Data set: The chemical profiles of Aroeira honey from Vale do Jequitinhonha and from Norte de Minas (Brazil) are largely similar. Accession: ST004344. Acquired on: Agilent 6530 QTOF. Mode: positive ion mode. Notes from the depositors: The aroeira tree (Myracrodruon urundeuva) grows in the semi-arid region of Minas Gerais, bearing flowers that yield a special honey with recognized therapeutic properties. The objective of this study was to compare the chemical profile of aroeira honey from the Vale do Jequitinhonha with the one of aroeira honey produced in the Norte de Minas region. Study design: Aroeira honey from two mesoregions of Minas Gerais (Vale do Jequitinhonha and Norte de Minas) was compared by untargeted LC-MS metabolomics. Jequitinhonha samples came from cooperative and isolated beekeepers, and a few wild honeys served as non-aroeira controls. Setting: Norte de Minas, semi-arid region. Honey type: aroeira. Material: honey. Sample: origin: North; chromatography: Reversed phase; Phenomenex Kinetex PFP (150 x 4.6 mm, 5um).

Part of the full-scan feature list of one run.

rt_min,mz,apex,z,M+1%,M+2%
8.71,144.982,1.0e3,-,-,-
8.72,304.128,1.4e3,-,-,-
8.72,194.118,1.4e3,-,-,-
8.72,409.140,1.2e3,-,-,-
8.73,256.108,3.3e3,-,-,-
8.73,158.061,1.5e3,-,-,-
8.73,149.096,1.1e3,-,-,-
8.73,217.105,1.1e3,-,-,-
8.73,286.117,1.1e3,-,-,-
8.74,349.137,1.2e3,-,-,-
8.76,118.918,2.9e3,-,-,-
8.76,319.130,1.4e3,-,-,-
8.76,134.894,1.1e3,-,-,-
8.76,144.099,1.0e3,-,-,-
8.77,149.057,1.9e3,-,-,-
8.77,271.108,1.9e3,-,-,-
8.77,161.059,1.5e3,-,-,-
8.78,105.034,2.4e3,-,-,-
8.78,315.158,1.7e3,-,-,-
8.78,186.149,1.1e3,-,-,-
8.78,245.081,1.1e3,-,-,-
8.78,155.154,3.0e3,-,-,-
8.79,127.040,1.6e3,-,-,-
8.79,309.068,1.3e3,-,-,-
8.79,355.071,1.3e3,-,-,-
8.79,111.089,1.2e3,-,-,-
8.79,152.982,1.1e3,-,-,-
8.80,499.142,2.8e3,1,23,-
8.80,267.132,1.6e3,-,-,-
8.80,158.154,1.4e3,-,-,-
8.80,108.079,1.3e3,-,-,-
8.80,376.101,1.2e3,-,-,-
8.80,325.034,1.1e3,-,-,-
8.81,244.942,1.8e3,-,-,-
8.81,331.134,1.6e3,-,-,-
8.81,347.080,1.2e3,-,-,-
8.82,322.201,2.2e3,-,-,-
8.82,275.112,1.3e3,-,-,-
8.82,157.122,1.3e3,-,-,-
8.83,273.120,2.6e3,-,-,-
8.83,127.073,1.2e3,-,-,-
8.83,263.137,1.2e3,-,-,-
8.83,241.054,1.2e3,-,-,-
8.84,123.117,4.1e3,-,-,-
8.84,151.112,3.6e3,-,-,-
8.84,279.068,3.3e3,-,-,-
8.84,273.116,2.3e3,-,-,-
8.84,187.133,2.2e3,-,-,-
8.84,295.038,2.1e3,-,-,-
8.84,337.025,1.5e3,-,-,-
8.84,259.064,1.3e3,-,-,-
8.84,263.090,1.2e3,-,-,-
8.84,207.069,1.1e3,-,-,-
8.84,341.070,2.3e3,-,-,-
8.84,211.149,1.9e3,-,-,-
8.84,290.103,1.6e3,-,-,-
8.84,281.061,1.4e3,-,-,-
8.84,107.084,1.4e3,-,-,-
8.84,359.131,1.4e3,-,-,-
8.84,139.111,1.3e3,-,-,-
8.84,361.117,1.3e3,-,-,-
8.84,216.979,1.1e3,-,-,-
8.84,465.189,1.0e3,-,-,-
8.85,204.073,2.5e3,-,-,-
8.85,224.119,2.4e3,-,-,-
8.85,629.284,2.4e3,-,-,-
8.85,225.080,1.8e3,-,-,-
8.85,387.149,1.7e3,-,-,-
8.85,483.108,1.4e3,-,-,-
8.85,195.071,1.1e3,-,-,-
8.86,210.963,1.2e3,-,-,-
8.86,943.991,1.1e3,-,-,-
8.87,136.076,4.2e3,-,-,-
8.87,401.032,3.3e3,1,31,-
8.87,300.978,3.2e3,1,20,-
8.87,254.951,3.1e3,-,-,-
8.87,234.032,2.6e3,-,-,-
8.87,407.139,2.4e3,-,-,-
8.87,449.075,2.1e3,-,-,-
8.87,629.186,2.0e3,-,-,-
8.87,225.108,1.9e3,-,-,-
8.87,345.042,1.8e3,-,-,-
8.87,107.050,1.5e3,-,-,-
8.87,143.046,1.4e3,-,-,-
8.87,409.167,1.1e3,-,-,-
8.87,384.193,1.1e3,-,-,-
8.87,399.126,1.0e3,-,-,-
8.87,411.164,1.0e3,-,-,-
8.88,607.110,4.2e3,1,31,-
8.88,236.985,4.1e3,-,-,-
8.88,629.091,3.5e3,1,31,-
8.88,264.980,3.0e3,-,-,-
8.88,253.030,2.7e3,-,-,-
8.88,431.068,2.6e3,-,-,-
8.88,223.002,2.1e3,-,-,-
8.88,389.174,2.0e3,-,-,-
8.88,166.123,1.9e3,-,-,-
8.88,193.017,1.8e3,-,-,-
8.88,401.077,1.7e3,-,-,-
8.88,501.042,1.2e3,-,-,-
8.88,827.115,1.2e3,-,-,-
8.88,148.041,1.2e3,-,-,-
8.88,313.180,1.1e3,-,-,-
8.88,225.000,1.0e3,-,-,-
8.89,135.044,4.7e3,-,-,-
8.89,205.030,4.3e3,-,-,-
8.89,425.052,4.3e3,1,20,-
8.89,403.070,3.9e3,1,26,-
8.89,156.033,2.9e3,-,-,-
8.89,329.171,2.7e3,1,20,-
8.89,393.297,2.5e3,1,30,-
8.89,225.035,2.5e3,-,-,-
8.89,569.149,2.1e3,-,-,-
8.89,162.039,2.0e3,-,-,-
8.89,623.077,1.9e3,1,36,-
8.89,147.983,1.8e3,-,-,-
8.89,321.095,1.8e3,-,-,-
8.89,119.050,1.7e3,-,-,-
8.89,805.135,1.5e3,1,58,-
8.89,441.297,1.5e3,-,-,-
8.89,148.990,1.4e3,-,-,-
8.89,154.044,1.3e3,-,-,-
8.89,111.044,1.3e3,-,-,-
8.89,351.099,1.3e3,-,-,-
8.89,263.025,1.3e3,-,-,-
8.89,360.108,1.3e3,-,-,-
8.89,108.058,1.0e3,-,-,-
8.89,118.980,3.7e3,-,-,-
8.89,369.083,3.4e3,1,33,-
8.89,238.979,2.7e3,-,-,-
8.89,315.156,2.5e3,-,-,-
8.89,207.033,1.8e3,-,-,-
8.89,176.038,1.6e3,-,-,-
8.89,307.150,1.4e3,-,-,-
8.89,583.136,1.4e3,1,54,-
8.89,102.506,1.3e3,-,-,-
8.89,681.220,1.2e3,-,-,-
8.89,241.098,1.2e3,-,-,-
8.89,281.027,1.1e3,-,-,-
8.89,178.086,1.0e3,-,-,-
8.90,499.145,3.9e3,1,32,-
8.90,160.991,1.1e3,-,-,-
8.90,303.014,1.1e3,-,-,-
8.90,313.175,1.1e3,-,-,-
8.90,357.115,1.1e3,-,-,-
8.90,243.001,1.0e3,-,-,-
8.90,414.163,1.0e3,-,-,-
8.91,535.235,4.5e3,1,25,-
8.91,287.111,2.8e3,-,-,-
8.91,235.027,2.0e3,-,-,-
8.91,228.033,1.6e3,-,-,-
8.91,371.074,1.1e3,-,-,-
8.91,143.074,1.1e3,-,-,-
8.92,175.123,1.5e3,-,-,-
8.92,327.133,1.0e3,-,-,-
8.93,285.124,4.5e3,-,-,-
8.93,121.029,2.0e3,-,-,-
8.93,195.093,1.7e3,-,-,-
8.93,305.151,1.7e3,-,-,-
8.93,245.080,1.3e3,-,-,-
8.93,513.157,1.2e3,-,-,-
8.93,115.054,1.1e3,-,-,-
8.94,170.071,1.5e3,-,-,-
8.94,116.931,1.3e3,-,-,-
8.94,347.084,1.1e3,-,-,-
8.94,267.121,4.2e3,-,-,-
8.94,455.153,2.6e3,1,38,-
8.94,491.122,2.0e3,-,-,-
8.94,250.009,1.4e3,-,-,-
8.94,131.070,1.4e3,-,-,-
8.94,339.094,1.4e3,-,-,-
8.94,143.071,1.3e3,-,-,-
8.94,116.070,1.3e3,-,-,-
8.94,343.132,1.3e3,-,-,-
8.94,259.113,1.3e3,-,-,-
8.94,235.029,1.2e3,-,-,-
8.94,108.081,1.2e3,-,-,-
8.95,120.081,2.5e3,-,-,-
8.95,257.092,1.3e3,-,-,-
8.95,309.070,1.2e3,-,-,-
8.95,563.209,1.2e3,-,-,-
8.96,355.070,2.9e3,-,-,-
8.96,121.065,2.9e3,-,-,-
8.96,133.065,1.4e3,-,-,-
8.96,337.091,1.2e3,-,-,-
8.96,161.061,1.1e3,-,-,-
8.96,267.060,1.1e3,-,-,-
8.97,149.061,1.3e3,-,-,-
8.98,327.202,2.9e3,-,-,-
8.98,281.102,1.4e3,-,-,-
8.99,117.058,2.6e3,-,-,-
8.99,127.039,1.2e3,-,-,-
8.99,105.044,1.1e3,-,-,-
9.00,118.065,2.4e3,-,-,-
9.00,264.122,1.5e3,-,-,-
9.00,104.049,1.2e3,-,-,-
9.00,200.165,3.6e3,-,-,-
9.00,351.134,2.2e3,-,-,-
9.00,128.049,2.1e3,-,-,-
9.00,425.142,1.6e3,-,-,-
9.00,151.075,1.2e3,-,-,-
9.00,581.315,1.1e3,-,-,-
9.01,195.157,4.7e3,1,12,-
9.01,209.085,4.7e3,-,-,-
9.01,255.091,3.3e3,-,-,-
9.01,247.095,2.7e3,-,-,-
9.01,271.066,2.6e3,-,-,-
9.01,409.153,2.4e3,1,36,-
9.01,105.070,2.0e3,-,-,-
9.01,261.036,1.9e3,-,-,-
9.01,253.052,1.7e3,-,-,-
9.01,249.091,1.5e3,-,-,-
9.01,480.255,1.3e3,-,-,-
9.01,178.064,1.2e3,-,-,-
9.01,143.000,1.2e3,-,-,-
9.02,190.111,3.9e3,-,-,-
9.02,243.092,3.3e3,-,-,-
9.02,325.073,3.1e3,-,-,-
9.02,127.007,2.8e3,-,-,-
9.02,513.213,2.5e3,-,-,-
9.02,321.030,2.4e3,-,-,-
9.02,469.201,2.2e3,-,-,-
9.02,111.081,2.1e3,-,-,-
9.02,265.070,2.0e3,-,-,-
9.02,243.025,2.0e3,-,-,-
9.02,445.268,1.8e3,-,-,-
9.02,323.029,1.8e3,-,-,-
9.02,387.167,1.6e3,-,-,-
9.02,478.235,1.5e3,-,-,-
9.02,303.105,1.5e3,-,-,-
9.02,151.112,1.5e3,-,-,-
9.02,237.080,1.2e3,-,-,-
9.02,393.121,1.0e3,-,-,-
9.03,218.117,1.8e3,-,-,-
9.03,181.105,1.5e3,-,-,-
9.03,303.140,1.5e3,-,-,-
9.03,143.003,1.4e3,-,-,-
9.03,169.122,1.2e3,-,-,-
9.03,541.221,1.1e3,-,-,-
9.03,133.101,1.0e3,-,-,-
9.03,198.112,1.0e3,-,-,-
9.04,449.196,1.3e3,-,-,-
9.04,229.085,1.2e3,-,-,-
9.04,255.117,1.2e3,-,-,-
9.04,111.043,1.1e3,-,-,-
9.04,459.226,1.1e3,-,-,-
9.05,123.116,2.5e3,-,-,-
9.05,261.112,2.4e3,-,-,-
9.05,333.144,3.8e3,1,27,-
9.05,120.082,1.3e3,-,-,-
9.06,107.073,3.0e3,-,-,-
9.06,118.086,2.9e3,-,-,-
9.06,120.954,1.0e3,-,-,-
9.07,347.125,2.3e3,-,-,-
9.07,245.136,2.3e3,-,-,-
9.07,141.958,1.7e3,-,-,-
9.07,305.156,1.4e3,-,-,-
9.08,123.099,1.9e3,-,-,-
9.08,359.159,1.1e3,-,-,-
9.08,179.071,1.0e3,-,-,-
9.09,363.163,2.5e3,1,30,-
9.09,133.926,1.5e3,-,-,-
9.09,215.125,1.4e3,-,-,-
9.09,285.161,1.2e3,-,-,-
9.09,137.964,1.2e3,-,-,-
9.09,120.908,1.0e3,-,-,-
9.10,299.103,3.1e3,-,-,-
9.10,275.146,2.3e3,-,-,-
9.10,284.104,1.6e3,-,-,-
9.10,149.059,1.3e3,-,-,-
9.10,365.106,1.2e3,-,-,-
9.10,387.155,1.0e3,-,-,-
9.11,108.081,1.4e3,-,-,-
9.11,265.025,1.3e3,-,-,-
9.11,167.032,1.1e3,-,-,-
9.11,267.120,3.3e3,-,-,-
9.11,276.158,1.9e3,-,-,-
9.11,305.151,1.6e3,-,-,-
9.11,195.091,1.2e3,-,-,-
9.11,279.162,1.1e3,-,-,-
9.11,138.964,1.1e3,-,-,-
9.11,121.101,1.0e3,-,-,-
9.12,285.124,3.6e3,1,27,-
9.12,167.107,2.3e3,-,-,-
9.12,275.149,2.2e3,-,-,-
9.12,149.095,1.5e3,-,-,-
9.12,359.132,1.4e3,-,-,-
9.12,170.996,1.1e3,-,-,-
9.13,249.108,1.4e3,-,-,-
9.13,188.070,1.2e3,-,-,-
9.13,267.062,1.1e3,-,-,-
9.13,217.103,1.0e3,-,-,-
9.14,109.029,1.3e3,-,-,-
9.15,123.097,1.3e3,-,-,-
9.15,313.117,1.2e3,-,-,-
9.16,455.151,2.7e3,-,-,-
9.16,223.096,2.0e3,-,-,-
9.16,215.127,1.9e3,-,-,-
9.16,347.086,1.4e3,-,-,-
9.16,111.045,1.3e3,-,-,-
9.16,297.237,1.1e3,-,-,-
9.16,123.081,1.1e3,-,-,-
9.16,357.208,2.7e3,-,-,-
9.16,377.143,1.5e3,-,-,-
9.16,379.146,1.3e3,-,-,-
9.16,275.143,1.2e3,-,-,-
9.16,361.137,1.0e3,-,-,-
9.17,176.987,1.4e3,-,-,-
9.17,169.121,1.4e3,-,-,-
9.17,161.059,1.4e3,-,-,-
9.17,141.127,1.1e3,-,-,-
9.17,122.969,1.1e3,-,-,-
9.18,387.169,3.8e3,1,19,-
9.18,123.116,2.5e3,-,-,-
9.18,309.122,2.2e3,-,-,-
9.18,379.150,1.7e3,-,-,-
9.18,553.268,1.5e3,-,-,-
9.18,335.101,1.0e3,-,-,-
9.19,195.079,3.5e3,-,-,-
9.19,290.093,2.3e3,-,-,-
9.19,443.136,2.0e3,-,-,-
9.19,171.138,1.9e3,-,-,-
9.19,425.131,1.7e3,-,-,-
9.19,399.259,1.5e3,-,-,-
9.19,216.121,1.4e3,-,-,-
9.19,389.158,1.4e3,-,-,-
9.19,333.192,1.3e3,-,-,-
9.19,287.116,1.2e3,-,-,-
9.19,158.154,1.1e3,-,-,-
9.19,125.060,1.0e3,-,-,-
9.20,207.115,4.7e3,-,-,-
9.20,263.132,4.6e3,-,-,-
9.20,249.092,3.6e3,-,-,-
9.20,221.102,2.8e3,-,-,-
9.20,597.295,2.7e3,1,36,-
9.20,241.107,2.7e3,-,-,-
9.20,245.064,2.5e3,-,-,-
9.20,577.094,2.4e3,-,-,-
9.20,119.086,2.2e3,-,-,-
9.20,248.097,2.0e3,-,-,-
9.20,267.066,1.9e3,-,-,-
9.20,124.991,1.9e3,-,-,-
9.20,581.262,1.8e3,-,-,-
9.20,266.068,1.8e3,-,-,-
9.20,125.027,1.7e3,-,-,-
9.20,621.072,1.7e3,-,-,-
9.20,497.238,1.6e3,1,41,-
9.20,198.110,1.6e3,-,-,-
9.20,307.058,1.5e3,-,-,-
9.20,305.056,1.5e3,-,-,-
9.20,365.130,1.5e3,-,-,-
9.20,301.051,1.4e3,-,-,-
9.20,245.021,1.4e3,-,-,-
9.20,138.069,1.3e3,-,-,-
9.20,213.079,1.2e3,-,-,-
9.20,378.989,1.2e3,-,-,-
9.20,354.150,1.0e3,-,-,-
9.21,365.227,4.3e3,-,-,-
9.21,193.108,4.1e3,-,-,-
9.21,541.110,3.8e3,1,41,76
9.21,223.064,2.8e3,-,-,-
9.21,325.027,2.7e3,-,-,-
9.21,195.076,2.2e3,-,-,-
9.21,237.080,1.8e3,-,-,-
9.21,529.195,1.7e3,-,-,-
9.21,240.116,1.7e3,-,-,-
9.21,123.011,1.6e3,-,-,-
9.21,309.094,1.6e3,-,-,-
9.21,527.230,1.6e3,-,-,-
9.21,140.067,1.5e3,-,-,-
9.21,581.083,1.4e3,-,-,-
9.21,601.066,1.3e3,-,-,-
9.21,462.307,1.3e3,-,-,-
9.21,428.203,1.1e3,-,-,-
9.21,590.130,1.0e3,-,-,-
9.21,565.107,4.7e3,-,-,-
9.21,243.024,4.5e3,-,-,-
9.21,253.052,3.7e3,-,-,-
9.21,182.120,3.5e3,-,-,-
9.21,421.254,2.9e3,-,-,-
9.21,430.201,2.9e3,-,-,-
9.21,579.088,2.4e3,-,-,-
9.21,213.107,2.2e3,-,-,-
9.21,291.079,2.1e3,-,-,-
9.21,151.041,2.1e3,-,-,-
9.21,120.088,1.8e3,-,-,-
9.21,105.045,1.6e3,-,-,-
9.21,439.234,1.6e3,-,-,-
9.21,383.031,1.6e3,-,-,-
9.21,277.096,1.6e3,-,-,-
9.21,139.007,1.6e3,-,-,-
9.21,324.035,1.6e3,-,-,-
9.21,466.188,1.5e3,-,-,-
9.21,567.108,1.4e3,-,-,-
9.21,383.239,1.3e3,-,-,-
9.21,348.049,1.3e3,-,-,-
9.21,578.087,1.2e3,-,-,-
9.21,600.075,1.2e3,-,-,-
9.21,473.182,1.1e3,-,-,-
9.21,380.984,1.1e3,-,-,-
